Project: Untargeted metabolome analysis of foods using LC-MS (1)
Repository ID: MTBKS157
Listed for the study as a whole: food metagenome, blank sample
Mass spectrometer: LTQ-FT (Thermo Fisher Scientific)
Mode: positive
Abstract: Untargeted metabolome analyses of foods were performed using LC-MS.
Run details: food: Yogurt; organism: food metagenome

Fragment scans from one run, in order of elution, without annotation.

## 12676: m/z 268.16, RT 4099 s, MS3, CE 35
• mz=212.0658 | y=1000
• mz=252.2050 | y=66

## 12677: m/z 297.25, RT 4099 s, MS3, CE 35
• mz=209.2126 | y=250
• mz=210.2298 | y=95
• mz=237.1416 | y=313
• mz=238.2156 | y=220
• mz=251.1418 | y=64
• mz=253.3046 | y=41
• mz=269.1189 | y=1000
• mz=270.2941 | y=42
• mz=279.0869 | y=43

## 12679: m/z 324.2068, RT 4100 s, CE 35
• mz=268.1346 | y=1000

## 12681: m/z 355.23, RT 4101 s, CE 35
• mz=225.2016 | y=72
• mz=313.9262 | y=276
• mz=331.7151 | y=45
• mz=337.3021 | y=1000

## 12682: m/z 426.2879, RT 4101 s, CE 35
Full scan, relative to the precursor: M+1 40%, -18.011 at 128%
• mz=144.9658 | y=203
• mz=175.0898 | y=199
• mz=222.9600 | y=82
• mz=229.2152 | y=140
• mz=239.1443 | y=197
• mz=269.0739 | y=75
• mz=273.2306 | y=240
• mz=289.8372 | y=420
• mz=320.9284 | y=89
• mz=332.2968 | y=303
• mz=336.0182 | y=470
• mz=342.9505 | y=68
• mz=345.3836 | y=82
• mz=351.4125 | y=393
• mz=353.7328 | y=141
• mz=359.4205 | y=191
• mz=373.0774 | y=273
• mz=377.3673 | y=202
• mz=381.9767 | y=312
• mz=383.2427 | y=273
• mz=390.0909 | y=277
• mz=395.2663 | y=82
• mz=399.4026 | y=389
• mz=407.6665 | y=870
• mz=408.3214 | y=1000
• mz=409.2631 | y=648
• mz=411.0249 | y=106
• mz=422.8828 | y=119

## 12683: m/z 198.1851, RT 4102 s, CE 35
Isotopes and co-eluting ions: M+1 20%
• mz=66.9181 | y=71
• mz=70.9701 | y=59
• mz=71.9742 | y=101
• mz=78.9877 | y=240
• mz=80.9148 | y=350
• mz=82.9880 | y=784
• mz=84.9986 | y=42
• mz=85.9951 | y=120
• mz=92.9640 | y=360
• mz=94.9735 | y=262
• mz=96.9162 | y=1000
• mz=99.1035 | y=116
• mz=100.0632 | y=203
• mz=107.0472 | y=677
• mz=107.9122 | y=75
• mz=108.9478 | y=112
• mz=110.0513 | y=46
• mz=110.8950 | y=463
• mz=111.9285 | y=52
• mz=114.1141 | y=315
• mz=115.8894 | y=46
• mz=121.0508 | y=578
• mz=122.9967 | y=63
• mz=125.1053 | y=290
• mz=127.9511 | y=350
• mz=139.1261 | y=67
• mz=142.0034 | y=206
• mz=152.0879 | y=49
• mz=153.9068 | y=65
• mz=157.1314 | y=89
• mz=163.0498 | y=185
• mz=170.0371 | y=349
• mz=180.0757 | y=954
• mz=181.0586 | y=101

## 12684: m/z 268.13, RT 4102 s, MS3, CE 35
• mz=212.0569 | y=1000
• mz=252.1763 | y=73

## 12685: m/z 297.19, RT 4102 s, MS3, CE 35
• mz=182.0386 | y=57
• mz=209.2552 | y=231
• mz=210.2050 | y=94
• mz=237.2098 | y=682
• mz=238.0469 | y=119
• mz=251.2734 | y=122
• mz=267.1989 | y=63
• mz=269.2774 | y=1000
• mz=279.3706 | y=124

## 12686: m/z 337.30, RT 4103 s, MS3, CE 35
• mz=110.6930 | y=83
• mz=145.0411 | y=74
• mz=147.1231 | y=66
• mz=153.0799 | y=67
• mz=155.0329 | y=42
• mz=158.6429 | y=58
• mz=167.2180 | y=281
• mz=173.1497 | y=62
• mz=177.0429 | y=60
• mz=178.7459 | y=47
• mz=217.0688 | y=89
• mz=223.2260 | y=56
• mz=235.4001 | y=135
• mz=238.7864 | y=50
• mz=241.4998 | y=74
• mz=243.0054 | y=102
• mz=253.4975 | y=90
• mz=255.1875 | y=56
• mz=259.4707 | y=43
• mz=261.4357 | y=143
• mz=301.2421 | y=75
• mz=309.0193 | y=78
• mz=319.3150 | y=1000

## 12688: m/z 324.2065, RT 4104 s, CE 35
• mz=268.1292 | y=1000

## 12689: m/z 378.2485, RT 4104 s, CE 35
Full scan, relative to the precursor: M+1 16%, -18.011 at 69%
• mz=120.8511 | y=101
• mz=127.0026 | y=128
• mz=134.9004 | y=44
• mz=144.9424 | y=65
• mz=151.0149 | y=173
• mz=155.1150 | y=78
• mz=157.1735 | y=60
• mz=169.0109 | y=161
• mz=185.2010 | y=45
• mz=191.1118 | y=74
• mz=193.1026 | y=93
• mz=196.7899 | y=62
• mz=203.2348 | y=161
• mz=207.1483 | y=70
• mz=208.8555 | y=53
• mz=213.2431 | y=128
• mz=225.2777 | y=72
• mz=231.1615 | y=118
• mz=249.1105 | y=54
• mz=257.3184 | y=45
• mz=263.0524 | y=103
• mz=288.9955 | y=71
• mz=291.3528 | y=49
• mz=301.0085 | y=76
• mz=309.3553 | y=47
• mz=311.2693 | y=72
• mz=318.2515 | y=126
• mz=329.3162 | y=98
• mz=331.8480 | y=61
• mz=333.0816 | y=55
• mz=337.2985 | y=56
• mz=342.8864 | y=689
• mz=347.2294 | y=91
• mz=360.4103 | y=918
• mz=361.1541 | y=1000
• mz=369.3905 | y=170

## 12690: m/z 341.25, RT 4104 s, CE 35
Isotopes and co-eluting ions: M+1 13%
• mz=323.3502 | y=1000

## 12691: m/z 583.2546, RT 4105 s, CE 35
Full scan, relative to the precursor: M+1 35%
• mz=297.1537 | y=1000
• mz=298.2887 | y=216
• mz=299.2789 | y=97
• mz=510.3231 | y=60
• mz=565.4322 | y=209
• mz=566.5095 | y=108

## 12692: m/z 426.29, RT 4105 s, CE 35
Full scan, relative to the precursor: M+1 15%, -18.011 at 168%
• mz=187.1396 | y=98
• mz=224.0804 | y=229
• mz=236.2676 | y=130
• mz=269.0676 | y=105
• mz=278.2190 | y=206
• mz=340.2548 | y=107
• mz=344.1677 | y=99
• mz=364.0293 | y=69
• mz=368.7449 | y=242
• mz=373.2640 | y=1000
• mz=385.1433 | y=118
• mz=391.2422 | y=491
• mz=395.0689 | y=159
• mz=407.2341 | y=416
• mz=408.1516 | y=393

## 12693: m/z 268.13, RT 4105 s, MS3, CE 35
• mz=212.0767 | y=1000
• mz=252.2233 | y=63

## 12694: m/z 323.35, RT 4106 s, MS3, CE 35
• mz=105.0524 | y=55
• mz=110.9309 | y=116
• mz=140.8876 | y=100
• mz=145.3123 | y=76
• mz=157.0159 | y=53
• mz=169.2172 | y=158
• mz=173.1815 | y=103
• mz=183.0581 | y=171
• mz=192.9421 | y=106
• mz=197.1492 | y=260
• mz=202.9579 | y=119
• mz=205.3107 | y=68
• mz=210.9244 | y=60
• mz=221.3646 | y=194
• mz=225.0333 | y=128
• mz=235.2093 | y=50
• mz=238.8819 | y=69
• mz=241.1938 | y=47
• mz=245.3714 | y=453
• mz=247.1911 | y=376
• mz=249.3283 | y=60
• mz=253.1218 | y=105
• mz=263.1296 | y=57
• mz=267.2355 | y=220
• mz=271.2646 | y=63
• mz=279.0843 | y=53
• mz=281.2811 | y=95
• mz=287.3531 | y=122
• mz=295.4238 | y=130
• mz=305.1641 | y=1000

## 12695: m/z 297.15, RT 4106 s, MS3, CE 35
• mz=209.1474 | y=117
• mz=237.1623 | y=198
• mz=238.1233 | y=145
• mz=252.9938 | y=52
• mz=269.1499 | y=1000
• mz=270.2741 | y=171
• mz=279.1892 | y=59

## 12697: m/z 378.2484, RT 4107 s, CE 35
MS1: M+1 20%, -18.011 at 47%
• mz=130.8990 | y=54
• mz=133.1586 | y=45
• mz=141.1554 | y=105
• mz=145.0955 | y=67
• mz=151.1356 | y=135
• mz=152.8684 | y=69
• mz=156.9419 | y=72
• mz=183.0412 | y=179
• mz=195.9847 | y=63
• mz=202.0868 | y=79
• mz=211.1071 | y=67
• mz=214.7586 | y=125
• mz=244.0826 | y=57
• mz=257.1794 | y=60
• mz=261.1232 | y=104
• mz=264.9445 | y=55
• mz=289.3135 | y=94
• mz=293.2797 | y=96
• mz=294.1385 | y=48
• mz=295.0015 | y=69
• mz=329.1563 | y=95
• mz=332.1243 | y=50
• mz=337.3510 | y=42
• mz=340.2701 | y=49
• mz=342.3049 | y=365
• mz=343.1287 | y=418
• mz=346.8818 | y=163
• mz=354.6819 | y=61
• mz=355.6683 | y=217
• mz=357.2799 | y=68
• mz=359.4245 | y=129
• mz=360.1967 | y=649
• mz=361.1177 | y=1000

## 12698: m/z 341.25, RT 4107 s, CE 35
• mz=323.3589 | y=1000

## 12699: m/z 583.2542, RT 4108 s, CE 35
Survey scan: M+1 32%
• mz=238.2922 | y=93
• mz=280.1486 | y=56
• mz=297.2854 | y=1000
• mz=298.2265 | y=402
• mz=299.2402 | y=77
• mz=379.0544 | y=67
• mz=448.4356 | y=55
• mz=506.4389 | y=49
• mz=539.6104 | y=103
• mz=540.4679 | y=73
• mz=564.9035 | y=155
• mz=565.6766 | y=262
• mz=566.5620 | y=81

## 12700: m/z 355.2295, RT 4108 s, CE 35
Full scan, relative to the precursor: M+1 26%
• mz=313.7045 | y=194
• mz=319.2861 | y=132
• mz=337.2715 | y=1000

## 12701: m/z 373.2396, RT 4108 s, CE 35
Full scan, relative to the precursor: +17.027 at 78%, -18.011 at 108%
• mz=337.3742 | y=45
• mz=355.3105 | y=1000

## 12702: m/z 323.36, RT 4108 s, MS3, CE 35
• mz=93.1679 | y=134
• mz=94.9655 | y=53
• mz=121.2227 | y=40
• mz=129.0970 | y=347
• mz=131.0811 | y=72
• mz=131.8195 | y=218
• mz=143.0295 | y=147
• mz=149.7022 | y=96
• mz=163.0766 | y=112
• mz=169.1712 | y=69
• mz=172.9081 | y=103
• mz=177.1359 | y=158
• mz=183.1045 | y=208
• mz=184.9579 | y=67
• mz=187.1112 | y=258
• mz=191.0344 | y=72
• mz=197.0195 | y=214
• mz=210.0937 | y=134
• mz=223.0719 | y=454
• mz=231.1340 | y=109
• mz=238.4320 | y=93
• mz=245.4510 | y=192
• mz=247.3690 | y=155
• mz=251.0426 | y=67
• mz=279.2583 | y=99
• mz=281.5067 | y=180
• mz=285.1402 | y=317
• mz=287.3052 | y=90
• mz=293.3177 | y=109
• mz=305.2717 | y=1000

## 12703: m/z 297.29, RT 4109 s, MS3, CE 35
• mz=209.1588 | y=353
• mz=210.1941 | y=167
• mz=237.1181 | y=735
• mz=238.2141 | y=220
• mz=239.1239 | y=44
• mz=251.4036 | y=88
• mz=252.0753 | y=84
• mz=253.0421 | y=146
• mz=269.2439 | y=1000
• mz=270.3220 | y=396
• mz=279.1862 | y=124
• mz=280.2070 | y=46
• mz=283.2142 | y=70

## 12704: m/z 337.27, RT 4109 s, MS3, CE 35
• mz=118.9993 | y=253
• mz=169.2115 | y=61
• mz=173.0531 | y=152
• mz=174.8196 | y=123
• mz=177.3035 | y=210
• mz=187.1129 | y=69
• mz=189.3626 | y=107
• mz=197.0767 | y=142
• mz=211.1151 | y=217
• mz=213.1643 | y=99
• mz=223.3135 | y=368
• mz=225.1998 | y=177
• mz=241.3558 | y=209
• mz=242.9087 | y=167
• mz=243.5738 | y=251
• mz=293.3727 | y=383
• mz=309.2228 | y=556
• mz=319.3065 | y=1000

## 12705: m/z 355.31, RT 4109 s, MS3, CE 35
• mz=135.0629 | y=86
• mz=142.1895 | y=86
• mz=149.0528 | y=88
• mz=159.0172 | y=117
• mz=187.1422 | y=84
• mz=189.1398 | y=64
• mz=193.2197 | y=52
• mz=198.8644 | y=43
• mz=201.1172 | y=161
• mz=209.0728 | y=64
• mz=213.2884 | y=176
• mz=215.0173 | y=75
• mz=223.1829 | y=60
• mz=225.1734 | y=63
• mz=227.0990 | y=522
• mz=237.1143 | y=174
• mz=239.2459 | y=43
• mz=241.3474 | y=158
• mz=245.1855 | y=152
• mz=247.1588 | y=60
• mz=249.3004 | y=85
• mz=251.1826 | y=43
• mz=255.4129 | y=242
• mz=261.0666 | y=103
• mz=267.3671 | y=52
• mz=273.1990 | y=146
• mz=277.1956 | y=87
• mz=282.2983 | y=83
• mz=285.2130 | y=77
• mz=287.1780 | y=57
• mz=295.1541 | y=122
• mz=299.4593 | y=116
• mz=309.4438 | y=46
• mz=313.3096 | y=129
• mz=319.3300 | y=565
• mz=337.3939 | y=1000

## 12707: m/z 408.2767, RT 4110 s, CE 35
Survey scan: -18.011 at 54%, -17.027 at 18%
• mz=140.8611 | y=107
• mz=158.8436 | y=102
• mz=160.9205 | y=42
• mz=201.0721 | y=94
• mz=213.0212 | y=109
• mz=265.1617 | y=42
• mz=271.1349 | y=48
• mz=294.1008 | y=114
• mz=295.0623 | y=45
• mz=311.3009 | y=331
• mz=320.3860 | y=54
• mz=329.2097 | y=215
• mz=347.9012 | y=85
• mz=355.3455 | y=76
• mz=359.2401 | y=128
• mz=363.0641 | y=114
• mz=366.9571 | y=141
• mz=377.1314 | y=319
• mz=380.8960 | y=42
• mz=389.1699 | y=76
• mz=390.3969 | y=1000
• mz=391.1635 | y=410

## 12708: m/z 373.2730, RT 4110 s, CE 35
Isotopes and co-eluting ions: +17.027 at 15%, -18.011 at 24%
• mz=337.2917 | y=107
• mz=355.2997 | y=1000

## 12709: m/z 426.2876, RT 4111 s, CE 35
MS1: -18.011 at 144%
• mz=355.3268 | y=137
• mz=373.2676 | y=1000
• mz=391.1129 | y=153
• mz=407.8219 | y=132

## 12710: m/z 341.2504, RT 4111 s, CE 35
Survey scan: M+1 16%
• mz=323.2454 | y=1000
